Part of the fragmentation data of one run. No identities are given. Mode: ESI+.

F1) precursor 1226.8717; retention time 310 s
817.5807  999
818.5830  553
391.2815  411
373.2717  277
819.5874  168
392.2837  110
374.2721  98
355.2593  40

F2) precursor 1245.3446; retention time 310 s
839.5629  999
836.5525  508
837.0588  503
837.5585  409
840.5640  373
431.2739  360
426.3190  190
838.5501  154
817.5842  123
432.2798  119
841.5643  111
391.2834  94
838.0565  90
632.4158  76
632.9135  75
818.5923  67
427.3205  62
835.5486  50

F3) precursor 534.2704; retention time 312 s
465.2490  999
447.2411  697
483.2610  312
429.2296  221
448.2433  196
466.2521  194
430.2292  84
411.2220  83
531.3317  83
511.2610  71
467.2543  65
532.3316  62
211.1438  50
449.2439  50
464.2397  49
213.1542  49
144.1006  48
173.1312  48

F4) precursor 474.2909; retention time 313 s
431.2737  999
432.2763  473
447.2393  139
355.2611  136
433.2752  111
465.2481  57
149.0995  51

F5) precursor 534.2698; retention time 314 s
465.2494  999
447.2391  847
483.2613  440
448.2451  365
466.2553  230
429.2266  200
184.0735  146
484.2566  125
531.3682  104
411.2136  96
532.3311  93
161.1322  81
430.2393  77
511.2574  72
415.2007  69
531.3328  69
205.1173  65
381.3196  64

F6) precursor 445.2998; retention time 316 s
445.3012  999
153.1016  152
251.0946  147
181.0955  145
428.2285  105
215.1779  101
135.1157  97
363.1732  90
241.1611  89
427.2556  85
134.0280  83
145.1056  81
173.1392  77
157.1015  76
216.1144  75
425.2401  74
133.0558  73
117.0687  72

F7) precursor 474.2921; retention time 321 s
431.2734  999
432.2734  309
373.2718  292
465.2466  250
447.2413  238
355.2627  231
374.2831  106
449.2854  102
161.1330  100
246.1507  88
429.2296  86
433.2795  62
207.1389  60
467.2549  57
356.2644  55
430.2557  54
466.2469  52
116.0742  51

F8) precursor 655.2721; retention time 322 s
655.2781  999
355.2659  96
177.0581  84
431.2789  79
180.1007  65
212.1078  62
465.2522  62
418.2332  53
493.3358  50
153.0918  48
373.2673  46
137.1338  42
512.1744  41
142.0738  40
599.2678  40
473.1918  40
463.6732  39
109.1031  39

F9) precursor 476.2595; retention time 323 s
355.2609  999
465.2514  675
356.2649  304
447.2394  277
466.2526  203
373.2704  76
448.2431  56
357.2668  52
245.1522  47
353.2497  41

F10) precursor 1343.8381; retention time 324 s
839.5616  999
840.5646  463
841.5729  149
431.2704  112
429.2575  46

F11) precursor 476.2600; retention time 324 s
355.2615  999
465.2508  738
447.2395  319
356.2679  308
466.2522  177
448.2423  94
373.2735  76
445.2216  70
353.2493  51
419.2577  44
245.1609  44
433.2708  42
133.1028  40

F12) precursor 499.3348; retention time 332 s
499.3368  999
497.3142  130
413.2597  106
209.1117  99
183.1831  88
463.2672  88
462.2715  75
225.1098  72
337.2466  72
207.0677  69
261.1431  68
353.2102  62
162.0556  55
126.0225  55
322.2664  55
333.1792  54
227.1441  50
208.0590  48

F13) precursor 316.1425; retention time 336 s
180.1030  999
242.0688  309
240.0537  191
224.0637  104
258.0608  74
222.0442  71
181.1093  70
204.0340  66
206.0470  63
135.1187  49
136.1108  44
259.0658  44
196.0659  42
240.0120  40

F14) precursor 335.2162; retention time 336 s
180.1036  999
242.0681  348
258.0660  275
240.0537  252
224.0542  139
214.0741  106
222.0432  103
138.0950  100
120.0836  97
204.0334  80
121.0931  74
124.0781  71
329.1094  71
206.0517  66
170.0527  58
162.0921  55
106.0696  47
107.0887  45

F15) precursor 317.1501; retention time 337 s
180.1022  999
240.0546  263
242.0705  246
206.0479  174
258.0648  166
181.1099  128
224.0578  119
204.0361  111
243.0689  106
214.0802  68
282.0256  64
111.1188  61
133.1064  60
211.0382  50
139.0974  48
109.1050  44
165.1266  40

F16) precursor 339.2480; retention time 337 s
180.1028  999
242.0696  404
240.0549  224
224.0585  200
181.1074  140
206.0474  136
214.0728  93
138.0946  87
204.0293  85
196.0647  78
124.0808  72
110.0988  70
258.0653  68
259.0750  52
121.0885  47
134.0984  45
256.0469  45
243.0717  44

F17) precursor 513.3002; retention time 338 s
511.2991  999
180.1004  518
365.1359  478
181.1040  271
367.1568  244
327.1896  225
316.1431  189
303.1750  186
427.2474  183
184.0680  175
347.1204  159
511.3491  157
371.1727  145
149.0954  141
413.2573  138
235.1154  129
349.1303  129
466.1442  120

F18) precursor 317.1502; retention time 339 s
180.1029  999
240.0529  329
258.0618  222
242.0685  157
222.0420  84
181.1049  81
124.0788  75
214.0775  52
224.0611  47

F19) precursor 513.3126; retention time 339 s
180.1024  999
513.3142  507
365.1357  259
347.1231  133
511.2990  129
242.0675  120
367.1469  111
303.1702  105
225.1156  103
349.1540  95
161.1350  94
359.2043  93
209.1304  92
222.1201  87
175.1107  80
282.0947  77
132.9638  73
240.0508  73

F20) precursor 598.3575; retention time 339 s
180.1028  999
181.1064  198
303.1677  129
162.0564  127
190.0523  83
208.0613  65
304.1710  65

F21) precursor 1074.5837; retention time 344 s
244.1268  999
357.2035  259
831.4628  242
245.1321  166
717.4067  117
832.4669  97
569.3352  91
358.2162  82
577.3115  78
716.4146  78
603.3114  70
525.3008  63
1074.5825  63
263.1320  61
480.1369  61
462.2308  54
541.3359  53
672.3634  51

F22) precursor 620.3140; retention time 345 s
230.0423  999
620.3202  565
540.0096  305
502.2575  251
148.0027  189
395.2423  176
484.2422  168
477.9927  162
231.0441  159
520.2698  134
558.0175  127
315.1662  117
202.0838  112
415.9676  112
313.1468  100
503.2591  94
617.3315  93
455.9832  91

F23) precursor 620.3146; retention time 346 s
230.0420  999
148.0075  378
620.3201  298
540.0042  255
484.2444  233
475.9872  196
395.2527  189
502.2544  185
413.9715  152
521.2691  150
520.2676  143
202.0785  136
455.9860  129
477.9849  128
503.2567  127
313.1469  107
558.0126  99
485.2622  97

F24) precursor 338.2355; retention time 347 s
338.2331  999
135.0875  686
206.0515  611
180.1001  464
231.0933  464
247.1374  464
228.0536  454
282.0267  454
312.9287  439
226.1330  434
127.0422  424
195.0690  419
182.0578  404
189.0460  404
147.0080  389
198.0360  389
204.0291  389
195.1015  384

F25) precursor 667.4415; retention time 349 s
353.1964  999
371.2099  380
372.2151  237
354.1867  192
337.2358  126
369.1914  116
622.0380  110
415.2704  90
89.0673  86
233.1497  74
353.1549  74
463.0421  74
179.1066  69
105.0807  68
357.2751  67
219.0894  64
247.2399  64
392.2006  64

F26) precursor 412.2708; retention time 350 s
357.2792  999
135.1205  404
358.2756  291
161.1341  278
410.2644  218
339.2646  160
247.1659  149
109.1037  139
119.0886  138
133.1033  136
409.2571  131
261.1888  121
145.1015  120
175.1466  116
201.1620  110
249.1825  109
195.1405  107
189.1265  105

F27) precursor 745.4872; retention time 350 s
371.2107  999
353.2010  829
372.2154  178
354.2014  175
369.1889  106
137.0986  100
337.2314  96
358.2670  70
294.1625  68
351.1107  67
200.1548  63
207.0628  63
622.2610  63
656.1896  63
551.7109  62
189.0872  60
180.1089  59
335.1825  59

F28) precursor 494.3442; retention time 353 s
123.0467  999
333.2391  686
494.3480  500
85.0333  327
305.2450  182
144.1015  167
334.2421  125
184.0751  95
177.0905  76
435.2725  75
109.1073  61
137.0613  61
147.1216  59
163.0764  59
124.0481  57
147.0490  51
116.0745  49
306.2524  47

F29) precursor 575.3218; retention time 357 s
271.1799  999
299.1728  457
319.1778  237
172.1151  201
347.1826  130
229.1615  94
124.1165  91
158.1000  81
412.2599  77
300.1803  77
272.1793  73
320.1877  72
159.0993  67
142.9382  59
206.0974  56
116.0723  55
175.0318  49
177.0500  46

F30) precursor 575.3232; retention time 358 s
271.1792  999
299.1745  498
272.1843  236
319.1828  185
229.1528  108
172.1175  104
158.0979  85
206.0976  77
124.1147  76
347.1804  46
413.2595  43

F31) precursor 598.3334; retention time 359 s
162.0563  999
208.0610  847
190.0511  560
355.2616  422
356.2675  95
191.0519  91
163.0598  85
209.0633  74
337.2522  55

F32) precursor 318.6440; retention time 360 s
282.0271  999
256.0452  613
246.0054  280
238.0382  223
300.0416  220
165.0912  208
264.0135  186
133.1042  164
283.0316  156
147.1202  152
228.0522  152
254.0339  146
202.0154  138
145.1064  138
210.0453  137
220.0267  130
95.0896  129
199.1472  122

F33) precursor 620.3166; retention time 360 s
230.0423  999
620.3177  496
413.2657  233
414.2657  75
540.0031  72
231.0437  46
208.0631  45
520.2651  43

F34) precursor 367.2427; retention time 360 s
282.0255  999
246.0048  419
199.1501  322
264.0168  278
147.1207  254
256.0476  224
283.0294  190
300.0352  169
238.0381  141
159.1163  135
193.0529  128
227.1775  127
133.1012  121
202.0209  116
218.0060  111
240.0197  109
247.1754  106
174.0231  103

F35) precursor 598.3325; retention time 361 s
208.0613  999
162.0568  984
190.0508  725
355.2583  460
146.0621  293
356.2641  188
209.0676  139
437.1956  126
180.0991  121
337.2551  105
462.2662  70
191.0539  69
319.2397  60
373.2673  55
261.1731  54
163.0604  47
184.0708  42
243.1693  42

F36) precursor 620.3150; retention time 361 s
230.0410  999
620.3167  399
413.2661  218
414.2709  134
540.0060  110
231.0467  99
477.9844  59
437.1930  58

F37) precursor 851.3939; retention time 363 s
437.1929  999
438.1935  399
208.0625  122
808.0056  99
439.2126  96
636.2858  84
211.0916  68
797.1357  67
135.0113  66
347.2565  65
705.1022  64
343.1690  62
484.2303  62
313.2268  56
168.0367  55
175.1257  54
462.2554  53
208.1115  52

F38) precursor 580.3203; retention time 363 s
146.0623  999
162.0569  544
192.0679  382
174.0556  373
355.2581  359
190.0491  229
208.0601  184
147.0602  156
142.9412  140
127.0898  113
193.0728  108
161.1311  104
282.0297  99
197.0909  99
387.1504  95
155.0844  93
356.1926  88
109.1061  85

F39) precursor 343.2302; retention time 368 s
335.1844  999
147.1216  419
325.2282  391
93.0771  381
316.2139  356
109.1101  328
336.1855  297
159.1179  293
123.1187  283
95.0874  269
122.1101  262
203.0234  259
302.2204  259
199.1011  255
87.0350  248
135.1139  245
329.1922  245
107.0920  241

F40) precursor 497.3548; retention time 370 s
184.0748  999
104.1121  348
449.2591  145
306.2750  126
86.1005  119
185.0724  119
124.9999  112
479.3094  105
195.0048  104
497.3588  96
357.2731  93
173.1313  77
227.1624  74
153.0220  66
439.2432  65
227.1392  64
98.1119  62
379.2407  62

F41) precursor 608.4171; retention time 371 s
357.2764  999
358.2806  256
449.2552  89
467.2642  71
339.2655  48
608.4178  42

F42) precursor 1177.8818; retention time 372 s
785.5902  999
357.2763  960
786.5934  621
375.2865  497
358.2794  280
787.5967  159
767.5795  134
376.2900  132
393.2970  77
768.5831  71

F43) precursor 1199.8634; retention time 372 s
807.5720  999
415.2791  692
808.5754  523
416.2821  182
809.5784  131
433.2897  103
608.4177  42

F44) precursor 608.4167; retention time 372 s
357.2762  999
358.2794  250
449.2560  82
467.2666  60
339.2654  48

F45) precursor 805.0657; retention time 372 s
415.2785  999
608.4174  227
608.9195  185
416.2827  169
433.2892  164
357.2762  92
609.4218  87
410.3221  53

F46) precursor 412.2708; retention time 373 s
357.2760  999
358.2798  263
247.1667  91
215.1784  83
221.1528  60
359.2812  58
195.1369  54
135.1189  51
175.1490  50
249.1842  50
229.1940  47
275.1996  46
243.2103  44
339.2672  43
161.1339  41
321.2566  41
149.1322  40

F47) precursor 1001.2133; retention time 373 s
608.4178  999
608.9172  729
609.4191  347
357.2705  212
805.0683  185
609.9199  137
823.5331  125
804.5650  90
805.5642  72
358.2830  59
785.6008  55
610.4172  54
375.2761  49
824.5306  45
786.6010  44
806.0773  41
608.2977  40

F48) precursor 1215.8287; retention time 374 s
823.5458  999
824.5430  387
821.5227  331
822.5212  103
431.2565  99
825.5331  72
827.5415  71
413.2643  55
829.5598  42

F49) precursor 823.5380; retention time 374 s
823.5400  999
821.5219  267
431.2550  266
415.2842  206
357.2704  167
430.2338  146
430.2607  131
432.2657  110
627.3939  93
431.2041  90
437.1911  88
433.2464  83
440.2821  83
413.2613  80
429.2495  80
433.2817  80
435.1997  78
429.2281  70

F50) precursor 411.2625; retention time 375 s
357.2773  999
358.2805  285
355.2608  212
356.2647  135
215.1777  119
221.1544  109
337.2483  105
195.1391  87
373.2702  81
339.2671  73
247.1689  72
161.1328  66
275.1986  65
135.1190  65
338.2513  64
147.1205  54
249.1850  51
175.1491  50

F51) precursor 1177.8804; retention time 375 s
357.2762  999
785.5931  495
375.2874  306
358.2797  274
786.5934  166
783.5758  92
376.2923  86
373.2690  73
767.5779  50
339.2647  45
393.2967  43
784.5905  43
355.2598  42

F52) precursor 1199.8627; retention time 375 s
413.2641  999
415.2786  976
807.5721  485
414.2681  297
416.2820  263
808.5780  242
433.2916  183
805.5529  112
809.5786  70
806.5696  56
357.2699  45

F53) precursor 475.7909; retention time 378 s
240.0995  999
184.0744  997
306.2774  709
415.2763  549
337.1993  446
449.2577  435
104.1112  267
447.2381  261
416.2804  257
450.2579  251
431.2479  222
357.2826  218
465.2471  200
337.2701  198
338.2055  175
280.1482  172
429.2213  153
467.2635  153

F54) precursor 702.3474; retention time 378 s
702.3539  999
335.1344  216
393.2624  125
357.2760  118
104.1094  115
621.2928  107
351.1609  94
337.2638  93
465.2491  93
184.0739  85
291.1209  81
644.0249  79
479.1588  77
164.9273  69
645.1817  68
539.2958  66
642.3188  66
335.0962  64

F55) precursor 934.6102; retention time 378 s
542.3195  999
543.3196  178
483.2470  105
544.3279  92
184.0729  62
415.2874  50

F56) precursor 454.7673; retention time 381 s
415.2782  999
357.2817  192
416.2806  182
433.2873  166
353.1930  101
453.2257  92
282.2659  83
149.1367  79
337.2027  72
417.2879  64
335.1880  63
339.2638  63
354.2045  57
409.1733  57
358.2740  55
304.9661  51
221.1537  48
450.2528  48

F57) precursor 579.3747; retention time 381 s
146.0619  999
192.0674  638
174.0565  552
355.2652  540
188.0711  526
205.0970  463
189.0734  175
199.1496  100
95.0910  87
321.2456  85
245.1483  73
273.1890  68
159.1159  66
339.2648  63
147.1163  63
229.1574  63
243.1776  60
184.0681  56

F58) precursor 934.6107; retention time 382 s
542.3200  999
543.3215  270
104.1113  167
483.2486  120
544.3277  56

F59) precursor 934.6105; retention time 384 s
542.3195  999
543.3229  306
104.1097  170
483.2471  132
544.3247  52

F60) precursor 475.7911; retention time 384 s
184.0755  999
337.2727  664
104.1099  584
280.1491  523
447.2354  434
240.0978  408
473.1924  405
449.2554  332
450.2687  229
467.2660  221
216.0644  211
431.2491  208
306.2738  188
465.2567  184
337.2016  180
338.2788  180
195.0021  174
432.2512  168

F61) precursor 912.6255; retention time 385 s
520.3357  999
104.1101  225
521.3398  222
542.3164  201
184.0778  188
543.3237  67
522.3406  66
502.3318  45

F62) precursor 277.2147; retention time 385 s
184.0750  999
190.9620  955
104.1112  725
216.9790  599
172.9551  412
125.0022  365
136.9325  271
154.9424  247
198.9705  226
149.0141  190
162.9476  183
105.0733  177
131.0046  148
180.9604  127
228.9762  104
217.9825  97
210.9621  96
243.0803  96

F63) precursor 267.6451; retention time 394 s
184.0746  999
216.9809  398
104.1112  386
190.9639  335
125.0040  200
198.9670  165
149.0145  159
112.9958  147
228.9788  143
131.0044  112
185.0775  111
163.0165  83
172.9530  83
210.9662  69
167.0237  64
192.9557  63
258.0362  57
210.9283  54

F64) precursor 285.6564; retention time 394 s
184.0753  999
104.1112  370
216.9765  236
131.0038  155
190.9631  142
228.9786  137
244.0299  119
86.1006  116
210.9689  108
154.9420  102
125.0027  101
149.0146  98
167.0230  92
149.1354  62
180.9534  60
198.9646  57
172.9553  56
255.0876  52

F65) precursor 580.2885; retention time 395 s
104.1103  999
184.0722  344
216.9791  294
478.2520  280
437.1958  229
467.2053  163
449.1983  143
479.2623  134
534.2824  133
198.9720  131
580.2877  119
286.0359  91
105.1126  87
476.2070  79
331.2147  67
259.1512  66
273.0038  66
195.1203  62

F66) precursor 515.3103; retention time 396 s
459.2464  999
104.1108  692
313.2724  74
460.2495  67
478.3256  46
146.9828  46

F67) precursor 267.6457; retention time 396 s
184.0742  999
104.1110  481
190.9637  414
216.9777  367
125.0015  237
112.9935  220
198.9689  212
149.0146  206
163.0163  115
172.9540  90
131.0047  89
162.9460  82
86.1016  79
167.0227  79
244.0243  75
134.9976  70
217.9842  68
185.0782  66

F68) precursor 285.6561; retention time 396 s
184.0743  999
104.1102  377
228.9762  251
216.9821  243
131.0059  187
198.9702  160
192.9568  127
190.9645  121
86.1014  120
112.9947  112
147.1201  111
149.0137  111
254.9967  106
210.9656  102
125.0005  98
136.9407  97
246.9889  96
154.9465  85

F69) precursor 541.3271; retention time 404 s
485.2619  999
104.1109  592
486.2630  84
146.9843  68
339.2892  59
483.2510  49

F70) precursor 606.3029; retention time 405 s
104.1106  999
560.2985  313
184.0744  285
230.0435  253
504.2784  195
501.2293  141
476.2188  133
475.2090  120
561.3109  109
502.2384  103
441.2014  97
314.0762  95
333.1745  90
522.3477  84
445.2191  82
207.0204  80
267.0905  78
203.0111  77

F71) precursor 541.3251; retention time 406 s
485.2610  999
539.3204  540
104.1115  482
483.2452  88
486.2636  87
146.9842  84
541.3250  74
339.2879  57
504.3384  51
184.0752  43

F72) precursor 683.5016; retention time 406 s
683.5061  999
104.1107  76
393.2618  49
544.3250  46
243.1725  45
381.1772  45
368.1033  44
217.0361  43
291.1897  42
144.9472  40
269.0410  39
150.1016  39
567.3207  39
130.0257  36
325.1738  36
183.0806  35
240.0978  35
368.2191  34

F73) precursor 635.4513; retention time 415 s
355.2135  999
337.2040  625
356.2161  161
338.2062  108
339.1936  41

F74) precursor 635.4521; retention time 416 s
337.2042  999
355.2135  901
356.2184  152
338.2076  96
337.1597  75
357.2129  65
339.1867  63
334.1698  42
335.1912  41

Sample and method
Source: Mus musculus
MS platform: maXis 4G
Sample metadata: material: feces; time: time point 3; treatment: phenylalanocholic, leucocholic and tyrosocholic acid gavage; extract: methanol-water (7:3)
Dataset: Bile acids gavage experiment
Keywords: bile acids, mice
